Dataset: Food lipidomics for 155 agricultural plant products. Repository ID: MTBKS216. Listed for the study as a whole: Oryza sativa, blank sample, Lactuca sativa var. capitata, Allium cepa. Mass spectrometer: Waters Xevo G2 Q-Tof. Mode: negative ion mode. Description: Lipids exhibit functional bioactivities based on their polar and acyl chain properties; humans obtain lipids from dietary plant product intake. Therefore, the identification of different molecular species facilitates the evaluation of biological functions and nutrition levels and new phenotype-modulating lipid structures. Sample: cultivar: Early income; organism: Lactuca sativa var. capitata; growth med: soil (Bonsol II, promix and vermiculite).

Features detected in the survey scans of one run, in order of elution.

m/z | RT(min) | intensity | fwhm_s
793.428 | 11.19 | 1.6e2 | 1
670.453 | 11.19 | 3.6e2 | 2
127.050 | 11.19 | 2.3e2 | 2
756.446 | 11.20 | 2.5e2 | 2
201.956 | 11.20 | 2.3e2 | 1
123.058 | 11.20 | 1.8e2 | 2
160.843 | 11.21 | 2.0e2 | 1
699.482 | 11.21 | 1.6e2 | 2
144.885 | 11.21 | 3.7e2 | 1
698.490 | 11.21 | 2.2e2 | 3
187.943 | 11.21 | 2.0e2 | 2
485.277 | 11.21 | 1.6e2 | 1
197.809 | 11.22 | 1.9e2 | 3
673.475 | 11.23 | 2.6e2 | 2
729.423 | 11.23 | 1.9e2 | 1
699.500 | 11.23 | 2.0e2 | 2
148.052 | 11.24 | 2.0e2 | 2
697.464 | 11.24 | 6.7e2 | 2
110.041 | 11.24 | 3.0e2 | 4
793.427 | 11.25 | 3.2e2 | 1
758.463 | 11.25 | 2.5e2 | 3
320.712 | 11.26 | 3.1e2 | 2
952.504 | 11.26 | 1.8e2 | 2
670.446 | 11.26 | 2.9e2 | 7
694.455 | 11.27 | 3.8e2 | 5
142.879 | 11.27 | 3.7e2 | 1
146.964 | 11.27 | 2.9e2 | 1
322.721 | 11.27 | 4.1e2 | 2
197.810 | 11.27 | 4.0e2 | 1
698.485 | 11.27 | 2.4e2 | 4
485.280 | 11.27 | 2.2e2 | 4
106.040 | 11.27 | 2.1e2 | 2
123.060 | 11.27 | 1.9e2 | 3
937.530 | 11.28 | 4.2e2 | 4
144.881 | 11.28 | 3.6e2 | 3
123.057 | 11.28 | 2.5e2 | 7
142.880 | 11.29 | 3.5e2 | 1
195.809 | 11.29 | 2.1e2 | 3
694.464 | 11.30 | 3.1e2 | 3
100.932 | 11.30 | 1.7e2 | 1
672.465 | 11.31 | 6.4e2 | 8
732.445 | 11.31 | 1.9e2 | 1
699.503 | 11.31 | 1.6e2 | 1
670.446 | 11.31 | 2.9e2 | 7
758.467 | 11.32 | 2.9e2 | 1
769.407 | 11.33 | 1.6e2 | 2
669.450 | 11.33 | 7.0e2 | 2
144.881 | 11.33 | 2.6e2 | 5
130.042 | 11.33 | 2.1e2 | 2
937.543 | 11.34 | 2.0e2 | 3
759.467 | 11.34 | 1.7e2 | 2
691.428 | 11.35 | 4.7e2 | 2
694.450 | 11.36 | 3.5e2 | 4
758.459 | 11.36 | 1.9e2 | 3
322.709 | 11.37 | 2.9e2 | 2
113.002 | 11.37 | 1.6e2 | 3
673.464 | 11.38 | 3.7e2 | 1
134.039 | 11.38 | 3.4e2 | 1
699.492 | 11.38 | 3.3e2 | 3
142.883 | 11.39 | 2.7e2 | 11
485.285 | 11.39 | 2.1e2 | 3
694.465 | 11.39 | 5.4e2 | 2
697.475 | 11.39 | 4.6e2 | 1
793.421 | 11.40 | 2.0e2 | 2
669.450 | 11.40 | 6.2e2 | 3
757.440 | 11.40 | 2.4e2 | 1
182.837 | 11.40 | 2.0e2 | 2
144.882 | 11.41 | 3.3e2 | 3
187.943 | 11.41 | 1.8e2 | 2
937.528 | 11.42 | 2.7e2 | 1
756.445 | 11.42 | 2.4e2 | 3
197.811 | 11.42 | 3.0e2 | 1
124.050 | 11.43 | 1.9e2 | 2
320.718 | 11.43 | 3.1e2 | 3
136.051 | 11.43 | 2.2e2 | 2
127.054 | 11.43 | 1.6e2 | 2
758.469 | 11.43 | 1.6e2 | 2
672.473 | 11.44 | 4.9e2 | 1
670.451 | 11.44 | 3.0e2 | 3
127.049 | 11.44 | 1.9e2 | 3
760.485 | 11.44 | 1.9e2 | 2
780.429 | 11.45 | 1.7e2 | 4
669.453 | 11.45 | 5.2e2 | 3
195.809 | 11.45 | 2.7e2 | 2
669.442 | 11.46 | 6.8e2 | 2
322.717 | 11.46 | 2.1e2 | 2
169.875 | 11.46 | 1.9e2 | 1
691.446 | 11.46 | 3.9e2 | 1
758.456 | 11.47 | 2.5e2 | 1
793.424 | 11.47 | 2.4e2 | 1
100.934 | 11.47 | 2.3e2 | 2
106.041 | 11.48 | 2.7e2 | 2
139.008 | 11.48 | 2.5e2 | 1
729.419 | 11.49 | 2.6e2 | 4
320.721 | 11.49 | 2.0e2 | 2
144.882 | 11.49 | 3.8e2 | 2
123.057 | 11.49 | 1.6e2 | 2
669.456 | 11.50 | 6.1e2 | 3
697.476 | 11.51 | 4.9e2 | 6
134.034 | 11.51 | 1.9e2 | 3
757.450 | 11.51 | 1.8e2 | 2
753.433 | 11.51 | 1.6e2 | 2
694.457 | 11.52 | 4.0e2 | 7
791.432 | 11.52 | 2.3e2 | 2
124.051 | 11.53 | 1.9e2 | 2
110.040 | 11.53 | 1.6e2 | 2
197.810 | 11.54 | 2.7e2 | 2
142.883 | 11.54 | 3.6e2 | 4
951.520 | 11.55 | 2.4e2 | 2
110.034 | 11.55 | 1.8e2 | 1
697.474 | 11.55 | 5.0e2 | 4
322.713 | 11.56 | 2.4e2 | 2
318.719 | 11.56 | 1.8e2 | 2
182.837 | 11.56 | 2.7e2 | 2
669.451 | 11.57 | 5.6e2 | 6
320.715 | 11.57 | 3.3e2 | 5
673.470 | 11.58 | 2.2e2 | 1
136.050 | 11.58 | 2.0e2 | 3
699.470 | 11.58 | 1.8e2 | 2
670.454 | 11.58 | 2.9e2 | 2
144.880 | 11.58 | 2.2e2 | 2
134.036 | 11.59 | 2.4e2 | 3
758.470 | 11.60 | 2.2e2 | 2
951.503 | 11.60 | 1.7e2 | 1
694.456 | 11.60 | 3.9e2 | 3
322.716 | 11.60 | 3.1e2 | 3
734.459 | 11.61 | 3.3e2 | 2
672.470 | 11.61 | 6.9e2 | 14
139.007 | 11.61 | 3.1e2 | 1
114.018 | 11.62 | 2.1e2 | 2
195.817 | 11.62 | 1.9e2 | 2
109.039 | 11.62 | 5.8e2 | 1
124.056 | 11.62 | 3.0e2 | 2
245.947 | 11.63 | 2.3e2 | 2
696.471 | 11.63 | 6.1e2 | 7
937.537 | 11.63 | 1.7e2 | 3
146.966 | 11.64 | 3.9e2 | 1
144.882 | 11.64 | 3.8e2 | 4
673.474 | 11.66 | 3.9e2 | 4
937.509 | 11.66 | 2.0e2 | 2
123.057 | 11.67 | 4.0e2 | 1
698.477 | 11.67 | 1.9e2 | 2
952.522 | 11.67 | 2.9e2 | 3
669.449 | 11.68 | 6.5e2 | 6
106.042 | 11.68 | 2.8e2 | 5
320.718 | 11.68 | 3.1e2 | 6
697.479 | 11.69 | 4.1e2 | 2
137.040 | 11.69 | 1.8e2 | 3
673.464 | 11.70 | 3.0e2 | 3
692.438 | 11.70 | 1.8e2 | 4
318.715 | 11.71 | 2.1e2 | 3
780.435 | 11.71 | 1.6e2 | 2
938.551 | 11.71 | 2.3e2 | 3
791.418 | 11.71 | 2.2e2 | 2
231.931 | 11.72 | 5.1e2 | 1
123.056 | 11.72 | 1.7e2 | 1
110.041 | 11.72 | 2.2e2 | 2
694.452 | 11.73 | 6.4e2 | 1
107.029 | 11.73 | 1.9e2 | 2
670.462 | 11.73 | 3.1e2 | 2
697.492 | 11.73 | 3.1e2 | 1
106.040 | 11.73 | 1.9e2 | 3
691.431 | 11.74 | 3.8e2 | 1
322.720 | 11.74 | 1.8e2 | 2
732.441 | 11.74 | 1.7e2 | 1
148.050 | 11.74 | 1.7e2 | 2
109.040 | 11.75 | 5.3e2 | 2
696.474 | 11.76 | 6.4e2 | 2
127.055 | 11.76 | 1.9e2 | 1
110.037 | 11.77 | 1.6e2 | 3
158.975 | 11.77 | 4.0e2 | 1
697.475 | 11.78 | 6.0e2 | 3
146.967 | 11.78 | 3.9e2 | 2
144.877 | 11.78 | 1.7e2 | 2
195.812 | 11.78 | 1.6e2 | 5
940.552 | 11.79 | 2.9e2 | 1
691.435 | 11.79 | 2.6e2 | 3
673.481 | 11.79 | 3.9e2 | 3
320.713 | 11.79 | 3.2e2 | 1
124.053 | 11.80 | 2.5e2 | 1
197.813 | 11.80 | 2.3e2 | 1
142.881 | 11.80 | 1.7e2 | 1
780.446 | 11.80 | 2.0e2 | 2
670.454 | 11.81 | 2.7e2 | 2
142.885 | 11.81 | 2.8e2 | 1
197.807 | 11.81 | 2.6e2 | 1
696.465 | 11.82 | 6.8e2 | 4
139.009 | 11.83 | 1.8e2 | 5
729.415 | 11.83 | 2.1e2 | 2
123.058 | 11.83 | 2.0e2 | 5
937.518 | 11.84 | 3.3e2 | 3
734.461 | 11.84 | 2.7e2 | 1
106.041 | 11.84 | 2.7e2 | 2
322.717 | 11.84 | 4.6e2 | 3
169.881 | 11.84 | 2.2e2 | 3
813.411 | 11.84 | 2.1e2 | 1
670.448 | 11.84 | 5.3e2 | 1
672.466 | 11.85 | 6.1e2 | 7
694.450 | 11.85 | 4.6e2 | 3
127.054 | 11.85 | 2.0e2 | 2
